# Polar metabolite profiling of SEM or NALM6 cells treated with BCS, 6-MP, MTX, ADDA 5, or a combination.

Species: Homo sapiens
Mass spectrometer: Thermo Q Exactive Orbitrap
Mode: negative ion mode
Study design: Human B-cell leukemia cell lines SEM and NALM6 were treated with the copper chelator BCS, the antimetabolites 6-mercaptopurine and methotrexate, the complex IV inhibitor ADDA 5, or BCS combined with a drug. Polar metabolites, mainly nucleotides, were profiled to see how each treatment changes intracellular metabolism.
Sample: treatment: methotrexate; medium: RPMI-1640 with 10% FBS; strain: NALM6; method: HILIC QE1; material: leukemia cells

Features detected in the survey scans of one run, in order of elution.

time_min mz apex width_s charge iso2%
1.81 654.304 5.5e6 9 1 -
1.81 883.536 3.2e6 13 1 -
1.81 747.520 3.1e6 11 1 19
1.81 786.531 2.4e6 13 1 -
1.81 834.531 2.3e6 13 - -
1.81 812.546 2.1e6 11 1 -
1.81 863.566 1.7e6 13 - -
1.81 810.531 1.6e6 11 1 -
1.81 857.520 1.5e6 11 1 -
1.81 434.309 1.2e6 8 - -
1.81 764.525 9.7e5 22 1 -
1.81 833.521 9.7e5 10 - -
1.81 775.551 7.6e5 8 - -
1.81 393.769 7.5e5 14 2 -
1.81 465.305 6.1e5 8 1 -
1.81 750.546 6.0e5 13 - -
1.81 746.512 5.8e5 8 - -
1.81 784.515 5.0e5 8 - -
1.81 911.567 5.0e5 6 - -
1.81 909.551 4.6e5 6 - -
1.81 481.247 4.0e5 5 2 -
1.81 313.295 3.7e5 6 - -
1.83 328.286 8.7e5 9 1 -
1.83 697.293 3.4e5 6 1 -
1.84 760.515 3.2e6 13 1 15
1.84 835.535 2.7e6 11 1 -
1.84 766.542 2.6e6 29 1 -
1.84 861.551 2.5e6 13 1 -
1.84 339.200 2.2e6 10 1 -
1.84 722.515 1.6e6 14 - -
1.84 626.272 1.2e6 5 1 -
1.84 282.280 8.0e5 7 - -
1.84 717.300 5.2e5 10 - -
1.84 273.128 4.6e5 7 - -
1.84 98.398 4.1e5 10 - -
1.84 441.974 3.8e5 11 - -
1.84 353.200 3.5e5 3 - -
1.86 268.983 1.0e6 8 - -
1.86 311.169 5.5e6 10 1 -
1.86 281.249 4.8e6 10 1 -
